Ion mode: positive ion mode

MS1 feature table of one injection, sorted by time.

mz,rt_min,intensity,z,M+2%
565.608,2.86,4.8e4,3,-
434.194,2.86,8.3e3,-,-
554.265,2.86,6.8e3,3,-
578.252,2.86,6.6e3,3,-
538.528,2.86,5.9e3,-,-
538.278,2.86,5.2e3,2,-
594.615,2.87,2.0e4,3,-
490.286,2.87,3.5e4,1,4
469.750,2.87,3.5e4,-,-
469.501,2.87,3.2e4,2,-
625.665,2.87,1.4e4,3,-
517.220,2.87,1.0e4,-,-
470.253,2.87,7.6e3,-,-
785.387,2.87,5.1e3,1,-
393.452,2.88,6.4e4,-,-
523.935,2.88,3.4e4,3,-
393.954,2.88,1.0e4,-,-
402.941,2.88,6.7e3,-,-
402.689,2.88,6.7e3,2,-
474.909,2.88,6.1e3,3,-
520.804,2.88,6.0e3,1,-
536.581,2.88,5.2e3,3,-
272.936,2.89,7.6e3,-,-
520.565,2.91,6.5e4,-,-
525.521,2.91,3.5e4,-,-
520.747,2.91,1.4e4,-,-
271.131,2.91,2.0e4,-,-
548.362,2.91,6.4e3,-,-
273.955,2.92,5.4e3,-,-
331.649,2.93,7.6e3,2,-
415.737,2.93,5.6e3,-,-
304.210,2.93,6.4e3,-,-
506.765,2.93,5.4e3,-,-
634.072,2.94,7.3e3,-,-
532.620,2.94,5.6e3,3,-
633.819,2.94,5.4e3,2,-
506.512,2.94,5.6e3,2,-
539.267,2.95,4.5e4,1,-
534.311,2.95,2.8e4,1,6
448.211,2.95,1.6e4,3,-
564.601,2.97,5.0e4,-,-
585.287,2.97,5.0e4,1,10
569.557,2.97,2.2e4,-,-
293.143,2.97,2.2e4,2,-
296.150,2.97,9.0e3,2,-
564.788,2.97,7.9e3,-,-
257.975,2.97,4.8e3,-,-
276.126,2.98,1.2e4,-,-
468.970,2.98,8.7e3,-,-
239.966,2.98,7.1e3,-,-
459.232,2.99,6.3e4,2,-
459.481,2.99,6.3e4,-,-
611.970,2.99,2.4e4,3,-
459.982,2.99,1.4e4,-,-
666.349,2.99,1.1e4,-,-
468.715,2.99,7.5e3,2,-
666.149,2.99,6.1e3,1,-
555.626,2.99,5.7e3,-,-
624.617,2.99,5.4e3,3,-
405.525,2.99,4.8e3,-,-
666.552,3.00,8.9e3,-,-
583.293,3.01,2.1e4,1,-
578.339,3.01,1.6e4,1,-
331.091,3.01,1.5e4,-,-
88.952,3.02,2.3e4,-,-
198.940,3.02,1.8e4,-,-
318.877,3.02,1.3e4,-,-
188.919,3.02,1.3e4,-,-
273.955,3.02,1.1e4,-,-
194.153,3.02,9.7e3,-,-
101.949,3.02,8.5e3,-,-
535.558,3.03,7.6e3,3,-
591.356,3.03,3.6e4,1,-
629.313,3.03,2.7e4,1,11
608.637,3.03,2.6e4,-,-
315.158,3.03,2.1e4,2,-
307.174,3.03,1.6e4,2,-
783.852,3.03,1.3e4,2,-
296.184,3.03,1.2e4,2,-
318.165,3.03,1.1e4,2,-
613.594,3.03,7.3e3,-,-
520.604,3.06,5.2e3,-,-
627.319,3.08,8.9e3,1,-
622.362,3.08,8.1e3,-,-
484.244,3.08,4.9e3,2,-
481.235,3.08,8.8e3,-,-
556.989,3.09,7.9e3,3,-
329.187,3.09,2.4e4,2,-
337.171,3.09,1.9e4,2,-
326.708,3.09,1.7e4,2,-
635.382,3.09,1.5e4,-,-
673.340,3.09,1.2e4,1,-
340.179,3.09,9.1e3,2,-
652.673,3.09,6.0e3,-,-
318.195,3.10,2.1e4,1,-
243.206,3.11,1.6e4,1,-
726.339,3.11,9.1e3,2,-
326.826,3.12,9.0e3,3,-
506.519,3.12,8.6e3,-,-
506.267,3.12,8.3e3,2,-
255.945,3.13,1.4e4,-,-
717.363,3.14,6.1e3,-,-
701.392,3.14,5.4e4,1,5
348.723,3.14,2.3e4,2,-
351.201,3.14,1.8e4,2,-
340.209,3.14,1.8e4,2,-
359.184,3.14,1.4e4,-,-
273.166,3.14,1.3e4,-,-
713.420,3.14,8.9e3,-,-
359.713,3.14,7.7e3,2,-
679.408,3.14,5.2e3,-,-
713.687,3.15,1.3e4,3,-
362.192,3.15,8.2e3,2,-
260.185,3.15,4.3e4,1,-
229.139,3.15,1.3e4,1,-
239.088,3.16,3.8e4,1,-
217.107,3.16,8.2e3,-,-
358.713,3.16,1.2e4,-,-
460.254,3.16,5.9e3,-,-
241.105,3.17,1.2e4,-,-
204.105,3.17,1.2e4,-,-
97.992,3.18,4.6e4,-,-
239.966,3.19,7.5e3,-,-
740.462,3.19,5.1e4,1,7
745.420,3.19,2.3e4,1,-
370.736,3.19,2.2e4,2,-
362.221,3.19,1.2e4,2,-
379.249,3.19,1.1e4,2,-
373.214,3.19,1.1e4,2,-
381.196,3.19,1.1e4,-,-
381.726,3.19,9.4e3,2,-
384.207,3.19,5.6e3,-,-
286.227,3.21,4.6e4,2,-
231.907,3.21,5.7e3,-,-
430.243,3.21,5.3e4,1,-
784.489,3.23,2.9e4,1,-
392.748,3.23,1.9e4,-,-
401.263,3.23,1.6e4,2,-
789.442,3.23,1.3e4,1,-
403.739,3.23,1.1e4,2,-
384.234,3.23,6.5e3,2,-
406.216,3.23,4.9e3,2,-
431.708,3.24,1.6e4,2,-
403.208,3.24,8.0e3,-,-
791.423,3.24,4.9e3,-,-
645.594,3.25,1.2e4,-,-
645.347,3.25,8.1e3,2,-
626.837,3.25,5.2e3,-,-
347.088,3.26,4.3e4,1,3
622.349,3.26,6.4e3,2,-
203.063,3.26,9.8e3,-,-
259.203,3.27,2.0e4,1,-
423.275,3.27,2.0e4,2,-
414.762,3.27,1.6e4,2,-
425.752,3.27,1.3e4,2,-
833.466,3.27,9.1e3,1,-
425.221,3.27,6.3e3,-,-
406.248,3.27,5.6e3,2,-
828.509,3.28,1.4e4,1,12
553.783,3.28,9.3e3,-,-
553.531,3.28,7.1e3,2,-
151.035,3.28,5.5e3,-,-
631.338,3.29,6.6e3,-,-
631.088,3.29,5.1e3,2,-
299.110,3.30,1.6e4,1,-
445.290,3.31,2.6e4,-,-
447.769,3.31,1.3e4,2,-
397.175,3.31,6.9e3,-,-
447.234,3.31,5.7e3,-,-
436.774,3.32,1.3e4,2,-
872.541,3.32,1.3e4,1,-
877.494,3.32,6.8e3,1,-
779.523,3.32,1.9e4,-,-
779.704,3.32,1.7e4,-,-
714.731,3.32,1.7e4,-,-
766.780,3.32,1.6e4,-,-
714.897,3.32,1.3e4,-,-
712.012,3.32,1.3e4,-,-
952.633,3.32,1.1e4,-,-
285.131,3.32,1.1e4,-,-
705.226,3.33,4.2e4,-,-
769.430,3.33,3.0e4,-,-
185.114,3.33,2.7e4,-,-
705.397,3.33,2.7e4,-,-
846.271,3.33,2.0e4,-,-
651.058,3.33,1.8e4,-,-
939.849,3.33,1.7e4,-,-
939.962,3.33,1.6e4,-,-
769.614,3.33,1.5e4,-,-
766.857,3.33,1.4e4,-,-
939.741,3.33,1.4e4,3,-
705.561,3.33,1.3e4,-,-
952.522,3.33,1.1e4,-,-
940.185,3.33,1.1e4,-,-
659.828,3.33,9.2e3,-,-
952.409,3.33,8.7e3,3,-
846.472,3.33,7.9e3,-,-
906.283,3.33,6.5e3,-,-
772.696,3.33,5.8e3,-,-
996.407,3.33,5.8e3,-,-
